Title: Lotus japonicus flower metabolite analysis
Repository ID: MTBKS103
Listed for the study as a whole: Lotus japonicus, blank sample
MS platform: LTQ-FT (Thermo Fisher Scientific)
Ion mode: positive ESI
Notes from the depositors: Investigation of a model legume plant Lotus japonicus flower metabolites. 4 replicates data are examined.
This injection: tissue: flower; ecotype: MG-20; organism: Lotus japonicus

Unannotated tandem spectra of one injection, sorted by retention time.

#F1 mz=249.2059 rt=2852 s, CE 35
ms2:
  100.907: 4
  115.023: 35
  116.994: 13
  133.034: 1
  135.178: 1
  159.150: 1
  173.046: 100
  174.207: 5
  175.045: 6
  191.120: 1
  231.190: 4

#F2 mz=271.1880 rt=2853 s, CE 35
ms2:
  159.058: 8
  184.895: 11
  192.131: 10
  209.133: 8
  228.172: 20
  229.072: 12
  233.056: 15
  235.137: 10
  239.232: 19
  249.749: 25
  252.066: 44
  253.081: 100

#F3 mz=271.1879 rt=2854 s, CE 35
ms2:
  156.808: 26
  171.002: 51
  198.776: 10
  208.026: 26
  213.207: 19
  226.221: 6
  227.280: 75
  228.289: 26
  238.219: 17
  242.202: 15
  248.966: 41
  253.009: 100
  254.248: 24

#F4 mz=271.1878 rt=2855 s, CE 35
ms2:
  188.048: 16
  211.064: 88
  213.157: 49
  227.251: 100
  229.088: 18
  230.060: 50
  230.784: 18
  235.245: 64
  262.090: 23

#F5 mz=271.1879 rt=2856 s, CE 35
ms2:
  96.130: 18
  156.880: 33
  181.139: 17
  185.219: 18
  201.178: 100
  210.854: 16
  214.260: 29
  228.273: 70
  235.138: 31
  239.135: 55
  242.254: 60
  243.075: 18
  254.031: 37

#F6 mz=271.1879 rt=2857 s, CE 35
ms2:
  119.052: 23
  125.990: 5
  136.056: 9
  158.072: 7
  186.160: 14
  194.239: 14
  199.070: 5
  207.186: 6
  227.276: 21
  234.277: 4
  239.082: 15
  253.205: 100

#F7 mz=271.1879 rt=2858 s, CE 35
ms2:
  96.064: 25
  188.204: 60
  191.050: 30
  228.893: 12
  239.081: 100
  251.937: 70
  253.230: 66
  254.784: 23

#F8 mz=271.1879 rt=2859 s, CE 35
ms2:
  152.048: 11
  177.148: 10
  185.088: 4
  189.991: 17
  223.975: 5
  225.166: 11
  230.061: 13
  232.906: 5
  234.965: 5
  253.214: 100
  254.043: 36

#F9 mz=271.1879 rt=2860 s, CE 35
ms2:
  96.948: 7
  126.974: 13
  172.016: 6
  181.216: 8
  184.166: 11
  188.145: 31
  190.230: 10
  198.943: 24
  215.253: 9
  225.228: 19
  226.213: 4
  227.259: 23
  229.029: 17
  244.298: 5
  252.003: 24
  253.162: 100

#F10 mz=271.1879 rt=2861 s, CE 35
ms2:
  97.028: 26
  129.016: 18
  139.884: 17
  147.013: 32
  157.069: 20
  159.026: 46
  183.176: 22
  197.860: 10
  210.900: 66
  214.208: 38
  223.085: 25
  231.010: 15
  239.301: 22
  240.175: 23
  252.153: 37
  253.083: 15
  254.238: 100
  255.159: 22

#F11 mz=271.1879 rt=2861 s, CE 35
ms2:
  101.134: 9
  107.976: 11
  130.962: 5
  138.079: 3
  148.027: 9
  181.127: 7
  183.805: 9
  189.225: 10
  193.223: 7
  197.070: 10
  198.212: 10
  220.276: 7
  230.046: 8
  234.960: 6
  239.073: 27
  242.240: 9
  252.138: 48
  253.278: 100
  254.163: 8
  255.243: 9

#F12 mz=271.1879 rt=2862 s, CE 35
ms2:
  102.028: 27
  130.087: 21
  147.959: 21
  165.983: 51
  215.059: 26
  225.222: 38
  226.245: 46
  227.001: 20
  229.154: 100
  239.168: 87
  254.242: 45

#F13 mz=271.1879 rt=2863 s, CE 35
ms2:
  97.069: 10
  109.996: 25
  157.114: 9
  161.185: 40
  179.112: 8
  181.163: 6
  195.941: 32
  198.139: 18
  210.916: 23
  214.249: 24
  216.139: 15
  217.066: 43
  239.198: 59
  242.156: 50
  246.085: 18
  253.078: 100
  253.967: 6

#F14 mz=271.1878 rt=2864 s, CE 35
ms2:
  124.976: 17
  130.064: 12
  170.219: 56
  173.978: 26
  212.066: 21
  228.123: 18
  229.992: 18
  231.107: 44
  239.116: 95
  251.968: 12
  253.159: 100
  271.188: 77

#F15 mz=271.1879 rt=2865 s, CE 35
ms2:
  130.045: 13
  146.855: 5
  155.188: 10
  168.189: 10
  170.961: 6
  181.120: 6
  185.227: 28
  189.181: 19
  203.022: 16
  217.245: 11
  224.129: 7
  225.177: 11
  229.274: 7
  239.248: 44
  243.888: 22
  250.726: 33
  252.182: 8
  253.122: 100
  254.201: 27
  257.242: 9

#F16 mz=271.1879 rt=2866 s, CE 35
ms2:
  183.219: 22
  184.209: 58
  204.251: 25
  230.172: 90
  231.073: 32
  234.209: 46
  239.253: 100
  252.076: 35
  252.918: 78

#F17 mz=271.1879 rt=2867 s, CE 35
ms2:
  147.133: 3
  161.949: 5
  171.160: 9
  172.032: 13
  183.205: 16
  183.886: 3
  194.101: 2
  211.029: 14
  212.913: 6
  215.057: 5
  216.066: 1
  218.981: 5
  223.258: 7
  227.142: 5
  236.181: 10
  239.232: 16
  253.173: 100
  254.291: 23

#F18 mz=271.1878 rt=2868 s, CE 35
ms2:
  86.095: 8
  136.891: 11
  141.104: 12
  175.173: 7
  179.054: 17
  185.199: 9
  203.008: 15
  211.161: 11
  225.015: 10
  227.214: 49
  235.272: 48
  240.216: 26
  242.195: 25
  248.877: 12
  252.315: 25
  253.055: 100
  253.997: 28
  255.300: 7

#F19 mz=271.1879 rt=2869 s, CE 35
ms2:
  109.897: 34
  147.928: 19
  157.115: 14
  168.147: 87
  193.148: 24
  228.124: 100
  239.094: 25
  240.225: 25
  252.035: 31

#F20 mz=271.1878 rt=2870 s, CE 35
ms2:
  107.138: 9
  157.023: 13
  186.840: 8
  200.110: 5
  210.196: 5
  212.060: 8
  215.146: 27
  224.124: 6
  225.140: 10
  228.164: 7
  230.991: 6
  235.043: 9
  239.037: 10
  239.957: 17
  243.069: 5
  245.209: 9
  251.123: 10
  253.196: 100
  254.994: 9

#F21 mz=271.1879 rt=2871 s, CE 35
ms2:
  125.165: 20
  194.012: 9
  199.073: 37
  211.091: 23
  217.248: 36
  224.207: 23
  230.895: 52
  232.790: 39
  239.245: 47
  253.076: 100
  254.051: 5

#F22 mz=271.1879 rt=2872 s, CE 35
ms2:
  126.145: 6
  164.182: 9
  225.227: 10
  227.208: 14
  228.147: 9
  228.946: 12
  231.263: 5
  232.977: 31
  239.241: 41
  250.068: 23
  250.863: 28
  252.054: 4
  253.202: 100

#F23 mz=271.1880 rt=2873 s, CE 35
ms2:
  136.070: 7
  152.995: 6
  170.976: 11
  175.091: 7
  211.252: 7
  212.199: 17
  215.056: 6
  227.061: 26
  228.139: 14
  234.177: 23
  239.290: 43
  242.213: 6
  253.085: 100

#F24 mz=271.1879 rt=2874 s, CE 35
ms2:
  98.973: 6
  105.947: 15
  116.014: 6
  135.149: 16
  157.967: 15
  203.224: 23
  212.068: 30
  214.875: 5
  223.860: 14
  225.064: 13
  230.145: 18
  231.064: 10
  239.025: 19
  244.276: 11
  252.192: 35
  253.019: 100
  254.126: 24

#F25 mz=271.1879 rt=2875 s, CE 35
ms2:
  109.037: 19
  213.150: 32
  222.846: 95
  230.012: 18
  230.907: 48
  239.037: 100
  256.110: 23

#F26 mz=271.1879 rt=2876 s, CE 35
ms2:
  141.930: 9
  208.766: 13
  210.101: 8
  211.165: 12
  227.064: 21
  230.746: 19
  233.132: 11
  253.315: 100
  254.036: 30

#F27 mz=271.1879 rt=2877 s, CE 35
ms2:
  159.074: 11
  174.935: 5
  181.165: 24
  193.018: 5
  194.944: 4
  197.899: 10
  215.027: 30
  225.262: 9
  229.958: 37
  234.982: 8
  239.131: 41
  248.749: 7
  252.193: 13
  253.229: 100
  254.190: 10

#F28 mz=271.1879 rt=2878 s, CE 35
ms2:
  149.973: 15
  169.159: 12
  197.219: 23
  208.176: 23
  214.943: 17
  231.133: 19
  236.991: 16
  239.123: 30
  252.273: 25
  253.214: 100
  254.117: 12

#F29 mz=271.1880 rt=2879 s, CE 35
ms2:
  138.180: 15
  216.013: 32
  231.176: 14
  239.192: 12
  251.908: 17
  253.177: 100
  255.314: 23

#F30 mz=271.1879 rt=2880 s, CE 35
ms2:
  134.005: 14
  147.117: 93
  153.055: 24
  158.176: 31
  159.084: 24
  162.047: 22
  171.159: 14
  190.029: 18
  197.120: 19
  216.845: 17
  231.028: 34
  239.012: 14
  243.947: 46
  252.132: 100
  254.264: 65

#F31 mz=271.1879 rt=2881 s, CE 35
ms2:
  94.970: 14
  98.966: 29
  107.874: 15
  133.163: 15
  214.066: 53
  215.054: 16
  225.287: 14
  227.176: 38
  231.015: 66
  240.145: 37
  252.179: 100
  253.193: 83

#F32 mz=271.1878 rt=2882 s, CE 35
ms2:
  85.989: 9
  121.063: 7
  135.074: 6
  147.059: 22
  189.235: 19
  209.133: 4
  218.057: 18
  234.181: 18
  236.278: 7
  239.270: 60
  243.073: 12
  252.180: 21
  253.248: 100

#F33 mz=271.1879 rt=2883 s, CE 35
ms2:
  81.107: 14
  147.009: 10
  197.194: 55
  213.892: 17
  233.099: 24
  239.229: 100
  249.222: 44
  252.213: 87
  253.255: 94

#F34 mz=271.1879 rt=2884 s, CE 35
ms2:
  94.959: 73
  132.077: 25
  146.869: 24
  157.017: 75
  160.949: 36
  174.132: 17
  180.013: 28
  189.081: 10
  195.804: 24
  211.068: 91
  227.142: 25
  227.844: 26
  230.808: 100
  234.105: 13
  254.220: 10
  255.096: 46

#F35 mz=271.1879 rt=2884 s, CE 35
ms2:
  192.813: 10
  205.059: 45
  212.796: 23
  214.072: 10
  229.186: 8
  235.237: 47
  239.193: 51
  249.006: 48
  252.235: 10
  253.246: 100

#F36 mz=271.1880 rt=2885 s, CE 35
ms2:
  101.959: 14
  214.255: 7
  225.200: 27
  227.047: 6
  230.116: 30
  235.228: 11
  239.172: 39
  240.233: 4
  247.781: 27
  252.242: 8
  253.127: 100

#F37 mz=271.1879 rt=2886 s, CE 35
ms2:
  115.060: 18
  127.107: 9
  134.947: 25
  137.131: 38
  157.031: 16
  187.203: 32
  212.896: 14
  227.252: 35
  229.200: 46
  239.263: 32
  252.233: 10
  253.125: 100
  254.074: 61

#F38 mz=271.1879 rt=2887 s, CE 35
ms2:
  113.101: 10
  149.005: 10
  159.814: 48
  163.149: 18
  185.219: 22
  195.953: 10
  199.085: 9
  210.881: 7
  224.254: 32
  227.134: 28
  228.950: 48
  229.916: 41
  231.100: 38
  239.139: 13
  252.296: 100
  253.197: 71

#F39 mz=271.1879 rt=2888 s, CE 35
ms2:
  154.078: 5
  157.989: 4
  185.033: 12
  193.209: 9
  199.166: 8
  215.209: 12
  217.255: 3
  235.072: 13
  239.095: 9
  240.143: 8
  244.060: 15
  252.075: 4
  253.237: 100
  254.163: 34
  257.264: 8
  259.277: 25

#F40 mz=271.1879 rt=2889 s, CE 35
ms2:
  108.882: 14
  128.841: 8
  188.105: 24
  192.908: 25
  225.243: 12
  230.092: 16
  231.240: 45
  250.181: 76
  253.005: 100
  253.999: 41

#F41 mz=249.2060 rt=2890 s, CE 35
ms2:
  100.975: 6
  114.968: 36
  117.025: 12
  132.852: 1
  134.930: 1
  173.045: 100
  174.111: 4
  174.985: 7
  230.953: 4

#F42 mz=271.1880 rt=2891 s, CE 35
ms2:
  169.948: 5
  196.110: 54
  227.195: 21
  229.115: 11
  229.790: 6
  239.040: 21
  241.001: 14
  253.073: 100
  254.273: 9

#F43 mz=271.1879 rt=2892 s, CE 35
ms2:
  86.089: 5
  99.074: 5
  115.997: 9
  138.981: 27
  157.173: 6
  185.038: 12
  191.223: 11
  196.161: 19
  199.200: 13
  208.133: 7
  227.256: 22
  229.240: 38
  230.033: 16
  238.093: 31
  239.883: 8
  246.857: 18
  253.231: 100
  253.986: 32
  255.249: 29

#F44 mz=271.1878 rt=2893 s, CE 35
ms2:
  98.019: 10
  135.974: 12
  153.082: 30
  159.210: 6
  185.174: 20
  188.182: 24
  208.123: 25
  225.066: 20
  230.026: 41
  231.031: 23
  234.099: 9
  239.026: 5
  252.151: 26
  253.245: 100
  254.276: 38

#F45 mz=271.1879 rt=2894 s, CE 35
ms2:
  81.041: 5
  136.128: 18
  142.049: 11
  171.093: 24
  186.071: 12
  194.838: 10
  226.228: 28
  227.940: 12
  228.992: 5
  231.238: 19
  237.873: 6
  238.966: 11
  241.299: 5
  253.317: 100

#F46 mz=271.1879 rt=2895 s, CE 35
ms2:
  101.993: 15
  128.017: 8
  130.080: 13
  134.878: 21
  194.036: 25
  196.154: 65
  214.091: 9
  214.922: 20
  228.162: 14
  239.174: 100

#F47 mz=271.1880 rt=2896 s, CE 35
ms2:
  148.019: 51
  193.780: 40
  195.069: 23
  196.111: 90
  225.235: 29
  227.270: 94
  228.203: 68
  239.246: 100
  252.062: 49
  253.273: 76
  254.054: 57
  254.881: 48

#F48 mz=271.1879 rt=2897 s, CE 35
ms2:
  137.140: 18
  211.002: 44
  213.930: 9
  225.017: 16
  229.063: 18
  230.140: 14
  238.235: 18
  253.013: 100
  254.216: 37

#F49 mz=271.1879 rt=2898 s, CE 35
ms2:
  118.922: 23
  120.986: 15
  135.068: 39
  136.037: 18
  161.869: 21
  171.209: 23
  186.807: 78
  194.112: 14
  195.139: 26
  196.073: 100
  204.241: 66
  222.808: 26
  224.225: 13
  225.132: 17
  226.157: 30
  228.899: 11
  230.985: 46
  233.939: 42
  237.928: 16
  240.202: 40
  244.307: 18
  249.029: 43
  252.309: 97
  253.067: 61
  254.056: 33
  255.066: 96

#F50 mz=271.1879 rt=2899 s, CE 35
ms2:
  141.021: 13
  196.161: 40
  201.081: 22
  211.180: 33
  214.175: 11
  224.138: 62
  228.233: 19
  230.802: 17
  237.007: 61
  239.164: 100
  254.007: 16
  254.947: 33

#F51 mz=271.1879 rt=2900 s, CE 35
ms2:
  172.170: 11
  174.950: 14
  190.065: 32
  201.091: 46
  204.235: 38
  211.022: 11
  213.145: 11
  227.058: 20
  229.073: 50
  230.008: 23
  236.029: 20
  237.274: 12
  238.218: 13
  239.165: 75
  252.127: 40
  253.030: 100
  254.211: 46
